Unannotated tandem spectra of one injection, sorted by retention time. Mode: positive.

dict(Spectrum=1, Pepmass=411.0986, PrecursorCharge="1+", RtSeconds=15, peak_list=[(352.224, 11.82), (305.071, 23.06), (291.056, 100.00), (263.061, 6.96), (249.044, 20.79), (246.052, 11.51), (245.051, 95.07), (232.047, 5.59), (231.034, 39.99), (228.042, 5.66), (227.040, 49.76), (203.040, 6.34), (189.025, 6.76), (185.029, 41.21), (173.029, 22.17), (169.035, 11.42), (167.019, 18.01), (161.030, 22.66), (155.019, 35.16), (147.014, 15.92), (143.019, 36.50), (129.003, 12.26)])

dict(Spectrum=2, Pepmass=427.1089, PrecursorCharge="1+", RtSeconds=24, peak_list=[(318.958, 3.56), (307.034, 3.71), (291.070, 28.56), (279.039, 4.61), (261.028, 4.93), (243.018, 3.31), (201.007, 3.19), (159.028, 100.00), (136.062, 18.74)])

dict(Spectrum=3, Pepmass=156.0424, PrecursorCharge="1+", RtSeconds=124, peak_list=[(156.042, 100.00), (150.969, 11.35), (137.917, 1.41), (132.958, 10.11), (131.975, 16.39), (130.063, 13.79), (113.964, 29.25), (111.985, 1.60), (108.959, 2.01), (96.987, 1.09), (90.948, 9.68), (74.097, 19.35), (73.938, 1.38), (73.076, 1.12), (72.937, 23.74), (70.958, 2.28), (64.958, 0.98)])

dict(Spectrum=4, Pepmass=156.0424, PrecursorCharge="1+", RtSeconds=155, peak_list=[(156.042, 100.00), (150.969, 7.71), (149.985, 1.37), (132.959, 6.05), (131.975, 26.15), (130.063, 17.38), (115.965, 4.59), (113.964, 43.09), (111.984, 1.73), (108.959, 2.40), (90.948, 14.71), (74.097, 20.31), (73.938, 1.51), (72.937, 38.01), (70.958, 2.28)])

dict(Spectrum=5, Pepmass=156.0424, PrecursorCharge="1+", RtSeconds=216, peak_list=[(156.042, 100.00), (150.969, 6.63), (133.975, 2.12), (132.959, 2.52), (131.974, 37.23), (130.063, 13.22), (115.964, 8.36), (114.966, 2.38), (113.964, 61.13), (108.958, 5.36), (90.948, 20.96), (74.938, 2.07), (74.097, 16.46), (72.938, 48.56), (72.081, 1.88)])

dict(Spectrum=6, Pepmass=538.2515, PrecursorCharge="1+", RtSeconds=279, peak_list=[(538.253, 100.00), (520.240, 18.97), (502.235, 14.79), (417.509, 3.66), (160.934, 2.67), (70.065, 2.81), (58.001, 3.12)])

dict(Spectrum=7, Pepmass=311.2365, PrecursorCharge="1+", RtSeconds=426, peak_list=[(311.235, 100.00), (293.226, 40.31), (227.180, 4.74), (223.149, 4.60), (218.058, 4.01), (195.118, 3.96), (181.101, 5.06), (171.117, 5.24), (169.102, 4.41), (159.080, 4.86), (135.117, 5.90), (123.117, 4.24), (109.101, 4.14), (107.086, 4.78), (97.101, 5.94), (95.086, 8.34), (91.931, 3.45), (83.086, 5.61), (81.070, 16.14), (69.070, 18.44), (57.070, 4.89)])

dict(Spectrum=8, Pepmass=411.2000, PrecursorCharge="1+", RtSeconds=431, peak_list=[(411.205, 100.00), (336.171, 53.47), (257.032, 53.42), (243.052, 30.98), (243.016, 76.17), (229.037, 68.85), (229.001, 39.62), (215.022, 85.84), (203.021, 39.65), (201.005, 57.76), (195.068, 36.01), (189.005, 63.62), (185.011, 46.12), (181.052, 53.37), (174.990, 40.87), (171.031, 45.51), (167.037, 36.89), (157.016, 65.33), (153.021, 40.43), (143.000, 31.86), (140.985, 30.54), (131.000, 36.08)])

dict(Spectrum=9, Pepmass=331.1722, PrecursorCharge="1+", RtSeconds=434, peak_list=[(331.173, 100.00), (329.155, 4.86), (327.143, 5.58), (239.073, 6.18), (143.847, 4.85), (142.057, 4.52), (82.969, 4.67), (67.935, 5.48), (51.940, 4.96)])

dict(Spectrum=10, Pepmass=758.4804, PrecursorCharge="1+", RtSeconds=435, peak_list=[(404.202, 9.27), (363.163, 4.94), (332.175, 3.44), (331.172, 40.92), (330.165, 5.33), (186.078, 3.41), (185.077, 16.08), (184.074, 100.00), (125.000, 5.69), (86.097, 13.18)])

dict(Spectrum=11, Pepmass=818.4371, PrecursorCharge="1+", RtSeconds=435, peak_list=[(818.438, 12.40), (428.161, 6.50), (326.214, 8.22), (325.211, 100.00), (323.197, 3.61), (162.908, 8.73), (88.998, 21.39), (62.982, 17.14)])

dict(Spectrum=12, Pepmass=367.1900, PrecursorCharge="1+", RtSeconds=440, peak_list=[(339.167, 12.87), (321.158, 67.92), (303.146, 100.00), (213.042, 11.90), (203.021, 13.11), (195.068, 8.00), (191.022, 27.25), (189.006, 99.66), (185.010, 9.20), (181.052, 11.16), (177.006, 45.46), (174.990, 91.65), (173.011, 68.51), (170.996, 24.95), (158.995, 48.22), (157.016, 9.08), (145.016, 25.44), (143.000, 10.41), (140.000, 7.93), (131.000, 34.01), (116.985, 26.90), (116.972, 59.62)])

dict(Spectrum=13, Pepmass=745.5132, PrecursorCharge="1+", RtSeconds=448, peak_list=[(730.590, 3.60), (416.236, 4.19), (415.238, 37.38), (387.243, 6.73), (369.232, 20.64), (350.901, 3.39), (331.216, 47.24), (314.207, 6.69), (313.205, 100.00), (295.193, 21.91)])

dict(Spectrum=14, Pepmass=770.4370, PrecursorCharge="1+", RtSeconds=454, peak_list=[(770.437, 24.19), (441.903, 6.55), (422.170, 9.64), (418.143, 7.82), (404.163, 35.89), (404.110, 7.56), (301.211, 100.00), (162.908, 7.87), (88.997, 38.35), (71.005, 4.49), (55.017, 5.47)])

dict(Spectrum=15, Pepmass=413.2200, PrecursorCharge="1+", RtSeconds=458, peak_list=[(413.220, 69.87), (273.063, 34.01), (259.048, 75.93), (245.032, 100.00), (241.037, 20.29), (231.016, 51.61), (217.037, 18.92), (205.000, 19.65), (203.022, 25.22), (195.068, 28.78), (189.006, 33.40), (185.010, 18.24), (181.052, 24.27), (174.991, 17.42), (171.032, 23.65), (169.016, 15.01), (167.037, 16.49), (166.985, 27.83), (157.016, 29.47), (145.016, 17.25), (143.000, 17.93), (131.000, 31.32)])

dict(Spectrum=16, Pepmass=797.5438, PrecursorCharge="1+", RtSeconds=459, peak_list=[(735.195, 3.57), (650.485, 3.97), (477.062, 3.47), (395.246, 24.72), (350.744, 3.78), (340.223, 5.87), (339.221, 100.00), (321.209, 49.61), (222.018, 3.10), (131.123, 3.05)])

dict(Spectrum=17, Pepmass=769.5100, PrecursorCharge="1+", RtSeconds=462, peak_list=[(413.220, 100.00), (338.187, 13.71), (337.181, 8.42), (335.161, 8.11), (287.079, 12.02), (273.063, 33.91), (261.023, 8.09), (259.047, 63.67), (245.032, 71.04), (231.016, 55.08), (227.020, 9.41), (223.099, 11.11), (209.083, 10.36), (205.001, 12.27), (203.021, 8.45), (195.068, 13.07), (189.006, 24.10), (181.053, 15.03), (171.032, 10.60), (167.036, 8.34), (145.015, 11.69), (131.000, 8.75)])

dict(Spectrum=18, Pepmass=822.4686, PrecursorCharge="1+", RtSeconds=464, peak_list=[(822.468, 15.52), (809.217, 5.00), (474.062, 5.42), (444.155, 7.17), (430.173, 16.32), (360.787, 5.26), (343.696, 4.22), (328.231, 7.19), (327.227, 100.00), (310.921, 4.63), (231.028, 4.43), (162.907, 5.63), (101.889, 4.25), (88.998, 22.01), (81.025, 4.17), (69.886, 3.90), (62.982, 7.90), (53.049, 3.70)])

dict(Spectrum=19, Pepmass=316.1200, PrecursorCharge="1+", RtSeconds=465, peak_list=[(316.117, 10.14), (242.081, 16.13), (226.111, 4.83), (175.997, 6.93), (133.975, 41.94), (115.964, 100.00), (74.938, 21.36), (52.079, 3.91)])

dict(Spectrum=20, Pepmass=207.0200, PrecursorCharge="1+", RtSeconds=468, peak_list=[(184.002, 10.38), (165.991, 5.70), (156.991, 3.02), (133.975, 39.40), (116.973, 4.39), (115.964, 100.00)])

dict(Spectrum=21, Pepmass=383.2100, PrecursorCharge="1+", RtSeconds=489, peak_list=[(341.180, 15.69), (255.985, 8.51), (205.018, 66.26), (201.022, 32.96), (197.064, 11.11), (192.999, 11.07), (192.003, 7.86), (191.001, 100.00), (187.006, 60.01), (183.049, 9.02), (176.986, 57.47), (175.992, 8.67), (172.990, 9.38), (144.995, 8.56), (132.996, 12.15), (110.039, 6.68), (77.909, 6.54)])

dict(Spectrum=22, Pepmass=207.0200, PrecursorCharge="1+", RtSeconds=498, peak_list=[(184.002, 10.62), (165.991, 6.84), (156.991, 3.80), (133.975, 37.60), (116.972, 6.10), (115.964, 100.00)])

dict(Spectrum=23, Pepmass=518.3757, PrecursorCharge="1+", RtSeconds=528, peak_list=[(473.318, 30.71), (417.257, 46.46), (362.197, 6.53), (361.193, 100.00), (305.132, 39.97), (297.877, 5.91)])

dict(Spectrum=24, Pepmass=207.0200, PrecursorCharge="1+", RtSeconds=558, peak_list=[(184.002, 12.13), (165.991, 7.60), (165.113, 6.12), (133.975, 37.82), (116.972, 3.04), (115.964, 100.00)])

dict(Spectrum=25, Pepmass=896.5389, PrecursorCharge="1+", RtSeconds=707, peak_list=[(851.861, 4.70), (769.476, 6.79), (645.490, 17.21), (252.875, 4.56), (243.752, 4.77), (226.951, 7.18), (216.924, 5.33), (184.887, 5.89), (158.965, 16.98), (146.982, 100.00), (131.086, 4.27), (105.070, 4.57), (100.056, 4.06), (93.070, 4.98), (90.977, 9.77), (86.097, 73.93), (81.070, 5.00), (71.086, 4.25), (67.054, 3.78)])

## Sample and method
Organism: Mus musculus
Acquired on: Q Exactive
Material: gallbladder
Method: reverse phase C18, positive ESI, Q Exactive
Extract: methanol-water (1:1)
Study: ABX 3D Mouse Plates 1-16
Repository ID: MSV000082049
